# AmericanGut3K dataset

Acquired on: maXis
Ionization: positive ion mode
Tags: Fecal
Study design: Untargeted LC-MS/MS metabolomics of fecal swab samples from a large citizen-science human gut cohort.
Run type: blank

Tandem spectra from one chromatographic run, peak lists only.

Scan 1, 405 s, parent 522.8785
89.0582  577
175.1311  596
180.1183  789
186.1251  558
221.1364  615
242.2867  711
271.1568  500
283.2643  365
290.8539  385
293.0334  481
301.1264  596
327.1912  1000
444.9788  346
447.2727  539
509.4035  885
520.2684  615
520.3462  308
521.2995  308

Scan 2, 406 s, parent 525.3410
81.0318  426
97.0996  443
112.1133  361
118.0983  377
133.0842  607
177.1075  459
184.0733  508
215.1467  1000
222.0293  410
271.2688  361
327.2045  787
403.2814  312
448.2937  393
464.2170  312
509.4003  475
510.3977  688
514.8693  410
516.2466  426
518.9581  393

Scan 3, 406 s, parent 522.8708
89.0580  298
104.1077  357
117.0939  667
175.1405  1000
178.1181  262
185.0137  214
216.1678  286
228.1880  417
233.1786  560
242.2821  202
273.1876  250
283.2609  274
291.1011  322
327.2458  357
331.2192  464
349.2571  286
356.7381  226
365.8105  357
406.2298  250
451.1021  250
506.4643  298
514.8604  250
521.3093  190

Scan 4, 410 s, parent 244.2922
85.1023  187
99.1192  202
164.9128  209
182.0244  142
187.0974  194
193.1211  284
241.1668  134
242.2843  1000

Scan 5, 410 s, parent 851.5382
101.0934  91
198.9703  52
227.1180  56
281.1023  46
287.0738  40
299.2614  83
300.2580  48
337.2440  66
473.2736  32
574.7909  62
578.9357  46
591.4648  40
779.4523  70
801.4393  44
805.5522  87
806.7966  38
825.5417  34
827.3843  34
846.5983  38
847.5833  91
848.5590  52
849.0218  44
849.1776  40
849.6378  46
851.5351  1000

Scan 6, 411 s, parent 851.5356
88.0452  31
198.0840  41
277.1596  44
361.8657  30
401.0187  30
403.8326  47
589.3646  25
611.6561  36
629.4275  27
747.5135  28
760.4617  34
760.5334  25
764.4736  28
766.8647  52
779.1310  28
789.2774  30
805.4855  34
805.5324  136
806.5517  44
836.9122  45
847.8213  41
848.5881  30
851.5311  1000

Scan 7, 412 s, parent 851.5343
87.0477  40
225.0403  44
279.1769  40
292.8482  41
313.9810  24
343.1956  34
395.8347  38
445.9027  31
480.1427  27
488.7769  27
490.6701  29
517.2966  46
548.1519  46
564.3182  34
575.3514  31
589.3409  25
681.6041  34
722.1591  37
753.0438  27
765.4916  31
766.9226  28
805.5387  52
806.5397  46
808.5322  25
823.0063  44
844.3210  28
847.5974  66
851.5346  1000

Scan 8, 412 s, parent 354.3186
77.0071  127
93.0330  182
98.0502  127
99.0627  193
103.0573  188
117.0722  144
121.0654  116
148.0870  166
220.1767  116
271.8514  149
295.2988  210
313.2563  127
313.2993  558
331.2989  1000
332.3152  88
354.3149  138

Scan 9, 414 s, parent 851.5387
191.1755  69
245.2040  50
284.1533  56
400.2352  61
418.2436  77
447.3025  69
451.9461  56
459.2505  56
530.4830  50
581.6165  48
585.6768  63
588.0652  45
621.3934  56
628.9338  50
725.5063  71
727.8674  77
749.4782  61
779.3812  45
793.4982  82
805.5449  132
806.5402  116
848.5798  106
849.0079  56
849.5922  53
851.5333  1000

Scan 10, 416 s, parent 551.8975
117.0918  1000
133.0914  144
177.1153  118
184.8927  131
271.0579  137
291.2129  144
308.2730  163
331.2097  196
331.2306  235
339.1607  144
340.7861  137
389.2524  144
424.9457  111
509.3957  118
544.3784  183
547.7697  222

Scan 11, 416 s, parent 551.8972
117.0886  585
157.1073  683
157.1205  708
182.9788  634
221.1311  390
223.9221  805
246.8422  561
265.1805  854
273.1149  463
282.8849  488
313.1965  610
328.7336  805
446.2541  659
448.2954  512
464.3056  1000
473.3104  610
507.1200  561
508.1198  659
513.3873  512
518.8616  463
535.3951  463
543.3845  415
550.3820  439
551.8976  512

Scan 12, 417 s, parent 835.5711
87.0435  76
136.0880  57
370.1257  117
377.2882  57
439.8379  63
465.3312  66
469.0693  63
647.4202  60
658.6183  66
712.0002  76
736.3331  63
793.5259  54
794.5030  51
805.9185  70
835.5710  1000

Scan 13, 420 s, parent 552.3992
117.0919  1000
135.1104  412
186.0983  569
192.1179  373
215.1398  627
225.0512  412
254.9470  431
293.1568  784
309.2209  333
326.2985  412
339.1131  608
349.2474  510
353.1853  471
355.0557  314
389.2623  784
407.2984  314
487.3257  412
496.2972  314
543.8909  431
546.3259  627

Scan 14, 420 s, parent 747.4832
100.0797  57
137.0568  60
184.0304  81
195.0014  93
230.8838  54
432.0378  63
446.7802  102
487.7313  81
560.2524  54
577.5079  111
603.0355  96
706.9349  60
709.4789  60
745.5353  84
745.7274  48
747.4807  1000

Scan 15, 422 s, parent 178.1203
119.0505  377
133.9582  126
136.0876  49
151.9507  60
155.9306  76
158.9608  49
178.1222  1000

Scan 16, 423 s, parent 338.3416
83.0831  56
101.0782  56
115.0958  40
121.1024  58
135.1151  54
165.1669  72
170.1554  61
182.1576  74
184.1618  61
186.8795  47
191.1791  36
198.1748  119
206.1277  40
212.2024  58
212.2422  56
226.2124  56
279.0975  36
288.8889  74
296.1562  67
303.3159  112
319.2402  63
321.3119  126
322.3224  88
336.2517  40
338.3437  1000

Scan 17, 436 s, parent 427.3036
79.0545  55
154.0831  34
175.1382  53
359.0370  51
374.8124  47
375.2482  45
387.0573  45
425.2892  55
427.3044  1000

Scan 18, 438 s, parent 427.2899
90.9768  446
142.9409  536
151.1124  536
194.1640  500
212.0168  375
284.8094  464
334.0760  464
359.2497  303
387.2144  518
395.2255  446
407.1962  411
409.3258  411
425.2858  1000

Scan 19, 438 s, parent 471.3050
118.0917  1000
203.9734  909
216.1255  848
283.2588  515
284.8130  667
307.1096  636
436.2417  546
454.3321  636
468.4138  667
469.3952  969

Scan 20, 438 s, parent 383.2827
114.0069  575
117.0853  650
128.1213  825
140.0694  1000
143.0143  525
205.1613  650
221.0930  825
282.2914  600
295.0639  400
351.1763  425
364.3236  650
380.8944  425
381.1722  825
381.2194  800

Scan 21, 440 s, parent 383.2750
128.1081  45
143.0114  39
284.1229  32
319.1922  47
340.8154  32
359.3275  32
381.2677  67
381.3207  64
383.2778  1000

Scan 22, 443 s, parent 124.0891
95.9217  86
97.0191  46
124.0867  1000

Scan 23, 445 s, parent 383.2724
171.0345  87
205.1528  81
273.2266  97
290.1307  52
295.1009  61
318.9764  52
334.9686  81
338.3479  55
359.3310  152
364.3163  84
381.3323  65
383.2781  1000

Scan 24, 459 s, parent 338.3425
83.0834  111
86.1042  68
87.0150  61
98.0650  77
109.0991  61
114.0899  118
123.1177  181
125.0940  68
125.1376  66
128.1048  57
135.1196  48
137.1258  61
142.1173  79
197.0790  79
198.1946  88
212.2014  57
215.8730  48
233.2228  68
240.2362  43
247.2405  45
254.2478  54
265.2581  77
301.2816  50
320.7119  41
321.3163  172
323.2748  43
336.2297  45
338.3383  1000

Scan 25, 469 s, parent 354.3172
89.0375  68
93.0368  74
99.0626  80
113.0780  131
114.0834  98
125.0959  74
130.0593  80
131.0869  143
137.1274  83
145.0878  83
147.0825  170
149.0997  122
175.1365  74
177.1140  113
247.2115  80
268.9799  74
269.1508  107
295.2780  107
313.2945  265
314.2986  119
331.3038  1000
332.2951  89
332.3239  104
333.2974  143
349.3226  128
350.3220  164
352.3730  86
354.3144  842

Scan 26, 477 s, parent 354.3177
77.0076  145
79.0198  44
93.0257  67
95.0196  134
97.0138  55
117.0675  65
129.0715  51
131.0873  85
133.0867  53
135.0768  53
139.0814  76
147.0865  166
181.1964  83
251.2786  69
252.2179  62
264.9515  55
265.2515  48
290.8012  44
297.1803  46
313.2920  410
321.2441  78
331.3049  1000
332.3081  94
332.7734  83
333.3131  117
338.3397  58
349.3148  173
354.3129  392

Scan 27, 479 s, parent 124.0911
83.0591  55
124.0872  1000

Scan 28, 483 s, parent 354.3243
75.0277  76
85.1029  141
89.0448  95
93.0184  95
95.0169  57
107.0540  57
113.0792  54
131.0860  65
147.0847  60
150.1406  84
151.1056  49
161.1190  65
170.1561  70
193.1659  76
251.2719  60
272.0629  89
303.2567  60
303.3062  60
311.3496  81
313.2947  165
314.2961  122
316.8663  51
331.2494  46
331.3021  1000
332.3066  287
335.2029  46
349.3137  89
354.3209  390

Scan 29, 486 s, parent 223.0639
118.9977  33
121.0125  53
135.0482  68
137.9648  51
155.9715  166
156.9843  119
158.0822  39
159.9423  33
163.9671  41
164.9463  59
165.0149  53
169.0407  59
177.9632  65
178.9537  39
186.9807  51
189.0189  92
191.0040  39
192.0037  74
193.0009  41
194.9998  35
200.9706  188
207.0360  176
209.0112  249
210.0117  68
214.9818  35
217.0025  39
223.0610  1000

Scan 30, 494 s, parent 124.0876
123.0770  117
123.1156  52
124.0398  91
124.0861  1000

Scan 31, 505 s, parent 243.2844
85.1018  348
153.1314  53
180.1412  59
224.1721  35
243.2850  1000

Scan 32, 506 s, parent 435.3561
98.9493  102
98.9841  1000
116.9919  96
127.1130  58
193.1933  65
196.9739  154
199.9942  82
210.9957  55
214.0054  75
229.0023  113
233.1887  89
234.0031  96
240.1550  89
247.0112  109
249.0083  92
285.1988  68
359.2260  68
367.1501  78
401.1931  68
431.9687  58
433.3064  201
433.3727  65

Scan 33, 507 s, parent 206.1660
165.1132  54
171.1022  57
176.1083  60
191.1419  1000

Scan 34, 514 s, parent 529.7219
87.0453  52
88.0478  40
95.0807  54
117.0904  1000
118.0937  49
131.0740  33
141.0953  43
142.0297  40
146.1165  162
151.0082  33
154.0888  36
159.1383  46
160.1117  73
175.1324  409
177.1389  43
204.1543  63
229.1976  32
233.1750  224
248.9169  52
291.2155  30
309.2145  30
425.3051  30
428.3604  40
477.7173  33
509.2648  36
526.4371  68
527.3829  32

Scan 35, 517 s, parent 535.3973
87.0462  72
115.0735  78
117.0909  1000
175.1353  344
176.1386  107
186.1237  428
191.1373  67
196.9801  78
204.1610  72
215.1431  191
223.0707  83
233.1718  96
240.8322  67
244.1760  83
262.1956  74
265.2736  67
281.3045  72
282.2792  613
283.2867  78
289.2051  98
299.3055  126
300.3054  96
355.0719  135
363.1524  67
371.1006  117
371.2387  130
372.1624  67
485.3739  104

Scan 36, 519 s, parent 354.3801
99.1162  70
128.1053  73
133.9760  56
229.1862  90
240.9055  67
259.2036  73
276.8224  56
284.2953  224
285.2909  50
306.9024  92
309.8182  59
310.3069  78
337.3422  64
338.3420  64
352.1725  90
352.3626  62
354.3754  1000

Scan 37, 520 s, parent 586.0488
79.0218  77
115.1127  65
117.0901  71
162.9025  74
240.8790  68
245.9431  201
274.9351  107
286.9347  74
310.9981  68
325.7462  95
339.2064  74
351.9657  74
433.9198  77
455.9808  89
475.9798  83
485.1354  74
497.0205  112
498.1844  95
503.1019  115
516.3447  89
542.4194  74
544.9426  83
558.0184  666
559.0219  216
570.3995  68
582.8439  92
583.4086  101
586.0494  1000

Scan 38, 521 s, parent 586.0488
87.0495  176
115.0792  88
124.0843  82
206.9781  79
227.9673  82
233.1871  88
240.8800  69
244.9279  138
245.9357  82
263.1657  85
267.9394  63
284.8148  69
286.9364  76
305.2797  76
310.3064  76
311.2876  63
331.9597  82
371.9558  63
392.9818  69
413.9797  66
421.2382  69
476.9995  101
481.3498  63
503.0569  97
557.3661  76
558.0112  670
583.4594  63
586.0439  1000

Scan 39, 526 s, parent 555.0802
81.0317  195
99.0797  46
109.1020  53
115.0733  69
117.0903  1000
125.0932  46
157.1074  124
175.0544  54
175.1335  330
176.1423  92
176.7878  58
186.1250  325
195.8090  68
204.1327  59
204.1562  56
215.1481  266
221.1679  84
233.1765  223
255.1621  157
256.1523  53
273.1879  74
291.2273  46
292.2100  58
302.7123  51
309.2317  101
487.3279  61
545.3713  63
553.4126  58

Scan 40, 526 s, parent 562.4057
81.0343  203
83.0843  120
87.0493  129
115.0750  86
152.0549  98
160.1100  123
175.1234  228
233.1666  83
244.1582  117
281.3008  77
282.2837  1000
283.0287  95
283.2810  80
310.3077  480
311.3190  114
327.3403  203
349.2557  292
400.3513  71
401.2109  80
459.2969  95
467.8203  120
487.3353  71
515.3121  92
516.3394  169
559.3849  314
560.3875  265
560.5106  126
560.5599  77

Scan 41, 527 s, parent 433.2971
80.9710  77
81.0681  60
98.9835  1000
123.0414  91
149.0135  62
162.0706  99
178.9970  60
180.9979  68
194.9932  108
196.9957  62
197.0141  97
202.0916  62
210.9975  71
211.9900  80
213.0039  91
214.9865  122
229.0041  205
229.9859  108
233.0011  85
246.9847  82
267.0950  62
281.1128  91
283.0832  68
355.2702  77
368.0303  68
389.2515  85
431.2809  77
433.2918  304

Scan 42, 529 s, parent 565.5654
101.0577  78
115.0768  78
117.0919  274
135.1017  90
175.1219  178
176.1250  81
193.1404  99
206.1402  75
215.1242  81
215.1491  105
257.2142  72
266.2094  75
281.2840  247
282.2793  759
300.3112  81
309.3249  250
310.3106  1000
311.2982  72
312.3200  102
327.3320  361
389.2543  105
447.2953  114
514.3078  105
522.3795  81
525.3087  72
547.5140  78
563.4025  151
565.5577  928

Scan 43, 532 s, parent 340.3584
88.0764  39
97.1030  67
114.0938  45
127.0736  60
138.0872  56
142.1236  54
144.1405  101
150.1363  60
153.1289  41
159.8802  90
165.1573  65
198.2010  99
211.2044  54
227.2185  37
239.9035  52
240.2324  71
281.1313  62
282.8769  45
299.9220  39
304.3021  47
321.3124  73
322.3176  65
322.7693  37
323.1612  60
338.2727  65
338.3394  181
340.3597  1000

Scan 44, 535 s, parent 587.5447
87.0251  48
115.0770  52
117.0923  138
168.1239  55
229.0600  52
245.9432  70
246.9871  50
247.2091  57
267.1839  63
274.9354  74
276.1557  63
289.1960  46
289.9713  53
309.9614  63
351.9624  63
352.9305  44
400.7667  55
413.9753  42
455.9868  50
475.9861  101
531.4998  55
558.0138  718
558.9968  44
559.0306  68
582.4121  61
585.4304  70
586.0438  626
587.5483  1000

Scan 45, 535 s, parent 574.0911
81.0308  129
87.0495  75
99.0804  228
101.0915  129
115.0741  148
117.0910  1000
118.0877  102
157.1253  77
175.1330  628
186.1237  416
198.1242  69
204.1031  77
211.8789  79
215.1443  338
233.1782  184
244.1709  180
262.1999  190
273.1635  81
291.2175  207
302.2085  134
302.7107  69
317.8972  92
349.2561  75
369.2526  92
489.9961  98
561.3671  121
571.0549  131
572.0303  361

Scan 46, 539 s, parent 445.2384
85.1030  81
124.1247  68
149.0475  108
159.1161  68
168.0357  49
177.1163  92
192.1481  76
385.2484  60
399.2473  89
400.2477  84
405.0286  87
429.0752  65
433.2784  65
443.0636  60
443.2821  60
443.3252  201
445.2391  1000

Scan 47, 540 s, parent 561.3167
281.2957  137
282.2788  984
283.2804  51
299.3040  110
309.3275  153
310.3105  1000
311.3109  43
327.3376  121
559.3811  48

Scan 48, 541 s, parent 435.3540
98.9845  1000
116.9972  69
151.1001  75
165.0501  54
165.9872  57
173.1345  66
180.9848  69
192.9019  75
203.1320  115
207.1198  69
208.1210  92
213.0061  60
214.9662  60
216.9915  86
250.1663  77
310.2345  80
357.2321  72
416.0202  46
418.2581  75
421.3537  103

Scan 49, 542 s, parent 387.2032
118.0827  87
127.0709  82
207.1299  61
211.0564  45
223.0640  71
226.0419  71
230.0825  97
257.1029  58
271.1184  58
286.0076  68
312.2580  42
325.2420  63
329.2798  71
339.3418  58
341.2023  82
367.0556  45
384.2782  47
385.2304  105
385.2585  195
385.2890  176
385.3515  121
387.2006  1000

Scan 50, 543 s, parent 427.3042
117.0896  42
163.1417  65
200.9869  92
225.0768  81
308.7880  60
326.8061  60
373.3081  50
380.3961  55
390.7246  44
407.3179  47
427.3000  1000

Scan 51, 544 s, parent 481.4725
87.0436  133
162.9119  97
174.0581  65
197.1954  62
203.1240  71
213.9694  153
218.1616  71
225.2332  363
226.2207  708
227.2239  142
229.9038  53
243.1141  103
243.2393  124
244.0353  59
253.2607  91
254.2445  269
255.2462  56
265.2056  68
281.2957  180
282.2799  717
283.2832  171
296.7253  80
367.1505  56
390.8005  83
421.2096  56
423.3002  74
434.2317  56
481.4688  1000
